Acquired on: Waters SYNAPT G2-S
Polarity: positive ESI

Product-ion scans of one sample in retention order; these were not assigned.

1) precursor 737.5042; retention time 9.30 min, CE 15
40-100%: 133.089, 227.190, 302.813, 339.091, 397.029, 438.890, 450.815, 504.346, 505.021, 521.549, 566.805, 578.629, 622.381, 636.447, 665.680, 694.858, 702.049, 726.949, 737.501. 10-40%: 244.856, 339.006, 565.614.

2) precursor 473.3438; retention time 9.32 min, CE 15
40-100%: 473.344. 0-10%: 104.966, 141.139, 142.089, 177.979, 184.892, 200.863, 201.093, 226.917, 252.210, 301.324, 312.914, 341.070, 373.446, 394.995, 396.255, 412.994, 413.194, 430.389, 436.462, 459.143, 464.873.

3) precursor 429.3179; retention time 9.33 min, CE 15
40-100%: 429.318. 0-10%: 311.294.

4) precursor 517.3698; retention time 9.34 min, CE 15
40-100%: 243.123, 517.365, 517.374. 10-40%: 142.029, 167.005, 196.108, 239.994, 315.219, 334.958, 336.753, 351.092, 365.119, 381.182, 429.278, 429.289, 431.196, 444.322, 461.326, 474.663, 478.551, 483.329, 483.359.

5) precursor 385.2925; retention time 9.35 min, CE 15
40-100%: 385.292. 0-10%: 135.014, 149.134, 180.865, 182.896, 184.116, 184.887, 230.183, 282.282, 284.774, 287.074, 296.327, 321.822, 335.268, 340.772, 342.218, 349.272, 356.902, 369.985, 370.337, 372.377, 380.415.

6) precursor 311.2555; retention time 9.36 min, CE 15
40-100%: 128.058, 132.086, 137.106, 168.081, 175.120, 178.891, 182.098, 184.888, 228.980, 231.109, 232.107, 237.162, 239.090, 240.123, 242.848, 245.166, 246.758, 255.018, 269.139, 297.204, 311.254.

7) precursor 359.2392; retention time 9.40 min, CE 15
40-100%: 359.239. 10-40%: 139.062, 315.138. 0-10%: 114.037, 117.067, 122.098, 172.009, 184.888, 184.893, 258.225, 277.127, 284.018, 326.208, 328.946, 355.295, 357.279.

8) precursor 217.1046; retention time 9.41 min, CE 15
40-100%: 118.065, 128.060, 139.149, 142.038, 143.077, 148.109, 149.109, 168.164, 176.112, 188.116, 204.079. 10-40%: 115.053, 143.072, 157.078, 160.084, 177.118.

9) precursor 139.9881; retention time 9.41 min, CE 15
40-100%: 128.051.

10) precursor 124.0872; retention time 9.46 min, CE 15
40-100%: 124.086. 10-40%: 114.053.

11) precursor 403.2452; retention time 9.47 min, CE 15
40-100%: 201.046, 295.089, 351.151. 10-40%: 115.056, 154.073, 198.869, 200.860, 200.867, 202.885, 220.148, 220.985, 250.140, 269.848, 277.105, 278.113, 295.364, 304.133, 312.323, 323.192, 367.282, 369.165, 403.245.

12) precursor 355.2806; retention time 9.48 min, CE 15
40-100%: 355.281. 0-10%: 106.089, 122.884, 149.071, 164.873, 165.872, 200.866, 219.062, 229.047, 233.179, 255.129, 277.736, 315.152, 317.205, 321.034, 343.084, 346.997.

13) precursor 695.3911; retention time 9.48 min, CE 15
40-100%: 158.963, 184.885, 190.907, 202.862, 235.056, 284.260, 291.233, 313.293, 342.884, 350.867, 379.734, 443.236, 446.717, 446.755, 467.306, 477.318, 515.725, 520.998, 557.953, 605.157, 611.847, 630.706.

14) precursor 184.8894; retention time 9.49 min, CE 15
40-100%: 100.957, 131.061, 142.054, 142.987, 157.091, 160.087, 181.089.

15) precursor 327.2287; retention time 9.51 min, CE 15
40-100%: 105.936, 107.863, 107.977, 112.143, 116.083, 162.138, 184.116, 188.081, 188.909, 199.816, 204.855, 212.764, 230.140, 234.758, 238.303, 242.149, 285.868, 294.342, 300.911, 302.134, 315.980, 321.295.

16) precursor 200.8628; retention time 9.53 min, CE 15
40-100%: 115.056, 132.067, 146.099, 148.086, 170.097, 185.119, 188.110, 188.126, 189.147.

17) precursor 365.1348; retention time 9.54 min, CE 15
40-100%: 164.934, 177.011, 183.122, 184.893, 254.247, 262.219, 284.090, 296.048, 310.186, 348.149, 365.132. 10-40%: 123.090, 128.981, 146.098, 149.133, 174.901, 229.095, 268.214.

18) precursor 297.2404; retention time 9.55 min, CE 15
40-100%: 256.263. 10-40%: 158.086, 172.112, 240.082, 256.150, 297.243. 0-10%: 132.082, 133.078, 143.879, 145.076, 156.171, 158.051, 158.867, 173.109, 173.879, 174.864, 184.889, 219.756, 238.131, 257.937, 280.253, 281.141.

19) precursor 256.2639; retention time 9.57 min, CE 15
40-100%: 256.264. 10-40%: 210.076. 0-10%: 101.003, 107.092, 121.099, 123.857, 131.042, 136.876, 142.940, 144.048, 146.096, 149.062, 155.057, 156.061, 159.093, 163.126, 176.109, 177.113, 181.072, 190.098, 239.870, 240.115.

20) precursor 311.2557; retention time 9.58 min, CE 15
40-100%: 105.069, 129.829, 244.265, 311.254. 10-40%: 121.040, 121.104, 124.115, 142.952, 154.895, 158.099, 163.107, 172.079, 173.108, 183.082, 184.893, 189.112, 227.129, 250.159, 254.948, 255.148, 293.251, 301.234.

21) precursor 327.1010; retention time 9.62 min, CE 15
40-100%: 107.061, 125.084, 147.095, 163.149, 165.113, 174.867, 176.861, 186.221, 187.222, 189.053, 213.128, 226.931, 238.237, 245.078, 257.929, 309.328, 312.327. 10-40%: 165.055, 268.010, 282.273.

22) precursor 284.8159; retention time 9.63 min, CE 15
40-100%: 118.998, 123.092, 128.108, 142.124, 146.096, 154.063, 158.097, 160.087, 160.103, 167.871, 187.081, 199.085, 202.068, 241.120, 244.248. 10-40%: 157.063, 216.891, 236.262.

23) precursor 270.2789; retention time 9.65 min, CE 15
40-100%: 190.821, 219.111, 264.862, 270.276. 10-40%: 123.067, 132.874, 134.134, 135.004, 136.831, 140.858, 143.085, 148.103, 158.912, 162.865, 188.876, 198.813, 214.089, 214.136, 222.766, 230.110, 237.160, 257.978.

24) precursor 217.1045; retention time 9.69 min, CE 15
40-100%: 217.105. 10-40%: 106.064, 119.062, 120.058, 132.043, 132.080, 133.102, 134.073, 147.082, 148.087, 152.064, 162.133, 174.073, 175.098, 189.002, 189.091.

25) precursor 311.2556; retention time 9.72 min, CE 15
40-100%: 107.072, 127.891, 142.942, 181.995, 184.891, 188.987, 230.044, 250.144, 255.147, 268.264, 269.167, 271.284, 279.034, 303.328, 311.258. 10-40%: 198.125, 230.132, 231.087.

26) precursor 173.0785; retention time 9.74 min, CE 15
40-100%: 130.064, 132.079, 156.056, 158.070. 10-40%: 103.028, 118.051, 119.059, 144.081, 173.079.

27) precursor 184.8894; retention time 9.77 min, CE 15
40-100%: 102.956, 132.077, 155.061, 156.083, 173.070.

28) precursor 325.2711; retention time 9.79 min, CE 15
40-100%: 325.271. 10-40%: 119.114, 194.870, 197.110, 203.067, 203.132, 218.052, 231.749, 242.145, 257.206, 258.145, 270.195, 278.715, 280.241, 289.936, 300.726, 302.761, 303.364, 306.941, 308.267, 314.060, 319.018.

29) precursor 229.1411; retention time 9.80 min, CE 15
40-100%: 108.058, 131.088, 138.133, 151.073, 161.197, 174.103, 174.132, 189.117, 229.145. 10-40%: 122.093, 125.068, 134.053, 148.091, 163.141, 176.848, 180.056, 201.048, 212.104.

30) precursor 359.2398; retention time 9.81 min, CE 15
40-100%: 359.241. 0-10%: 119.087, 141.132, 158.080, 186.098, 202.885, 216.837, 225.032, 254.913, 264.989, 275.158, 314.013, 315.145, 321.093, 321.145, 324.988.

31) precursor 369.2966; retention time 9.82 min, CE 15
40-100%: 369.301. 10-40%: 171.006, 266.997, 271.137, 287.037, 326.973, 353.353, 362.359. 0-10%: 121.065, 156.038, 237.035, 273.239, 331.192, 353.078, 354.130.

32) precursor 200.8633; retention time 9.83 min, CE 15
40-100%: 118.959, 130.070, 130.105, 158.073, 160.062, 160.078, 173.116, 175.110, 180.079, 184.113, 187.976, 189.099. 10-40%: 149.069, 160.111.

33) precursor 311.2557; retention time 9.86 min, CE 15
40-100%: 119.085, 145.102, 223.112, 269.143, 293.364. 10-40%: 199.030, 250.093, 268.263.

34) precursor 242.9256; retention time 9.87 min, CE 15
40-100%: 119.061, 124.085, 147.094, 152.025, 160.087, 171.081, 176.082, 185.106, 212.062, 216.172, 218.133. 10-40%: 104.048, 107.060, 131.084, 142.053, 153.105, 177.101, 185.014, 186.104, 189.089, 227.106, 228.138.

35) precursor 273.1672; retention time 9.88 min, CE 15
40-100%: 181.083, 273.165, 273.170. 10-40%: 139.095, 147.091, 147.099, 148.088, 158.097, 165.071, 172.107, 178.122, 180.078, 184.111, 185.887, 188.108, 198.088, 214.104, 217.082, 262.109.

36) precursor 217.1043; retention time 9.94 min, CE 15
40-100%: 117.067, 121.074, 174.102, 176.082, 177.111, 217.104. 10-40%: 104.052, 108.080, 128.061, 143.074, 147.076, 147.090, 172.086, 173.103, 185.119, 189.140, 190.119, 192.113, 206.059.

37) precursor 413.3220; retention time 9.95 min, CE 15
40-100%: 413.324. 10-40%: 150.099, 184.890, 316.260, 326.961, 371.162. 0-10%: 265.065, 297.282, 316.862, 334.108, 340.122.

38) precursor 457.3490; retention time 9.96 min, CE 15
40-100%: 457.352. 10-40%: 184.888, 184.983, 252.082, 311.299, 325.313. 0-10%: 149.119, 186.885, 216.831, 263.161, 273.146, 338.877, 343.135, 355.821, 373.242, 420.857.

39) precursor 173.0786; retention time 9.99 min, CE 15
40-100%: 102.034, 125.924, 131.059, 135.091, 136.088, 143.074, 147.078, 157.039, 157.092, 159.096, 159.103, 161.087, 161.093.

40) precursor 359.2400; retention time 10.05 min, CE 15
40-100%: 359.241. 10-40%: 149.025. 0-10%: 147.044, 158.032, 159.009, 204.105, 209.083, 222.955, 223.118, 223.789, 226.080, 232.085, 268.295, 268.303, 287.210, 299.741, 310.804, 318.136, 330.192, 343.077, 344.096, 349.668.

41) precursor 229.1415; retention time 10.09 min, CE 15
40-100%: 130.068, 166.121, 183.082, 185.078, 187.099, 229.141. 10-40%: 115.094, 131.047, 136.088, 144.081, 145.076, 146.074, 147.095, 148.089, 149.091, 151.061, 168.059, 172.096, 188.123, 189.981, 197.038.

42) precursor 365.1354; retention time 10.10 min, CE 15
40-100%: 121.103, 129.067, 170.071, 184.885, 207.150, 220.989, 294.172, 310.164, 365.140. 10-40%: 184.891.

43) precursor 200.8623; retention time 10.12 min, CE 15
40-100%: 100.079, 125.933, 134.914, 145.076, 153.124, 158.084, 160.087, 163.099, 187.111, 197.810. 10-40%: 102.076, 109.873, 119.088, 124.954, 127.985, 138.007, 163.087, 163.116, 164.133, 170.106, 184.115, 192.834.

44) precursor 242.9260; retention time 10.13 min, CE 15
40-100%: 108.057, 117.057, 122.860, 131.056, 146.162, 148.083, 155.088, 161.091, 162.103, 171.044, 173.115, 184.888, 185.081, 186.127, 204.059, 204.127, 227.073, 230.130.

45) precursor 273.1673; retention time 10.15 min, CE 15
40-100%: 130.063, 177.116, 195.085, 212.142, 223.068, 273.165, 273.171. 10-40%: 109.079, 119.085, 164.117, 171.079, 181.090, 183.095, 188.119, 196.094, 196.110, 219.160, 230.109, 232.160, 257.135.

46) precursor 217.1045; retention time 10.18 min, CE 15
40-100%: 120.101, 217.108. 10-40%: 118.076, 122.083, 128.059, 132.083, 136.108, 142.079, 159.059, 160.094, 162.099, 167.094, 177.079, 182.149, 189.228, 201.100.

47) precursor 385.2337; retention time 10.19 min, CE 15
40-100%: 137.100, 184.891, 215.087, 219.831, 237.101, 247.133, 257.036, 324.325, 343.127, 343.139, 371.048. 10-40%: 141.068, 248.957, 331.271, 347.257, 349.025.

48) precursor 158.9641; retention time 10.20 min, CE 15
40-100%: 112.112, 115.052, 116.048, 116.058, 117.071, 118.060, 130.064, 132.925, 147.093, 156.075, 157.087.

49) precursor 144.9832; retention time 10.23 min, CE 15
40-100%: 103.959, 107.058, 107.072, 119.060, 132.074.

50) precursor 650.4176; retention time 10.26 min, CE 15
40-100%: 650.419. 0-10%: 157.019, 185.888, 207.136, 330.831, 377.743, 388.199, 401.030, 434.192, 436.348, 445.540, 461.988, 469.127, 520.855, 557.943, 605.991, 606.870, 616.566, 622.507, 630.304, 639.521, 643.010.

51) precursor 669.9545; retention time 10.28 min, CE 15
40-100%: 184.894, 206.001, 221.086, 284.274, 628.408, 628.913, 636.891, 669.950. 10-40%: 216.841, 238.954, 298.284, 311.297, 367.724, 464.867, 548.830, 589.428, 597.135, 600.178, 610.794, 636.383, 640.414, 662.661.

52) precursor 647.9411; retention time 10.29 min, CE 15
40-100%: 158.963, 184.894, 279.233, 296.835, 318.779, 367.755, 377.215, 385.181, 415.267, 444.457, 450.249, 462.682, 479.302, 495.820, 540.469, 606.396, 606.890, 614.869, 646.312. 10-40%: 232.809, 422.729, 466.738.

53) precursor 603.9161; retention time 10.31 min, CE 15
40-100%: 126.141, 133.089, 193.831, 228.744, 261.123, 275.221, 299.300, 313.762, 351.661, 378.734, 379.163, 384.361, 384.861, 386.977, 400.141, 438.972, 475.854, 491.562, 518.618, 561.364, 568.913, 590.205.

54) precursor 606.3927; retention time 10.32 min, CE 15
40-100%: 606.393. 0-10%: 157.087, 159.079, 176.852, 184.891, 224.874, 233.808, 269.014, 284.294, 326.967, 328.218, 337.129, 346.820, 355.074, 362.765, 369.312, 415.099, 417.724, 481.429, 565.636, 585.430, 598.827.

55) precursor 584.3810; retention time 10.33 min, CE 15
40-100%: 584.376, 584.387. 10-40%: 108.949, 443.180, 580.013. 0-10%: 184.885, 228.967, 246.268, 292.029, 306.910, 318.080, 318.803, 318.888, 379.150, 382.236, 439.101, 444.358, 448.711, 468.838, 471.153, 478.101, 569.938.

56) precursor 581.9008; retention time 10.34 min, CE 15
40-100%: 133.086, 184.887, 266.251, 291.161, 296.052, 307.039, 311.011, 344.802, 380.771, 399.276, 401.677, 430.938, 435.211, 445.160, 446.195, 510.753, 540.359, 548.850, 563.585, 573.445, 580.373. 10-40%: 378.733.

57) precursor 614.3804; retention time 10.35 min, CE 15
40-100%: 106.955, 140.068, 141.163, 200.929, 201.870, 226.955, 255.189, 255.230, 267.996, 274.991, 284.908, 323.311, 334.974, 342.771, 357.063, 358.075, 364.766, 381.183, 385.726, 437.235, 441.296, 444.198.

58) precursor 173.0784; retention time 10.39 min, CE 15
40-100%: 117.056, 127.055, 128.066, 129.042, 130.063, 133.074, 134.061, 135.069, 143.076, 144.079, 146.085, 157.080, 158.090, 161.099.

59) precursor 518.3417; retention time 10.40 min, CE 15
40-100%: 217.043, 243.931, 268.854, 459.316, 485.331, 518.342. 10-40%: 158.962, 174.939, 184.889, 185.081, 207.048, 232.900, 249.012, 380.736, 444.383.

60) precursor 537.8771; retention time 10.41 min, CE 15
40-100%: 128.954, 200.862, 239.128, 252.874, 337.861, 364.206, 371.161, 387.093. 10-40%: 184.886, 243.943, 334.818, 417.026, 457.897, 510.265.

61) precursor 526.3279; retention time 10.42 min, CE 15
40-100%: 184.888, 287.144. 10-40%: 176.068, 256.909, 268.862, 318.762, 324.964, 325.024, 342.808, 405.772, 422.790, 511.219.

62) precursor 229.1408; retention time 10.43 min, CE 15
40-100%: 148.086, 151.034, 175.120, 189.093, 212.240. 10-40%: 149.092, 150.068, 161.095, 161.117, 173.109, 174.089, 185.090, 200.203, 214.105, 214.120.

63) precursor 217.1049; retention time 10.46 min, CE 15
40-100%: 105.069, 106.066, 130.065, 143.072, 145.079, 146.099, 147.092, 173.034, 174.105, 187.137. 10-40%: 132.082, 142.066, 162.093, 164.146, 174.129, 175.095, 193.985.
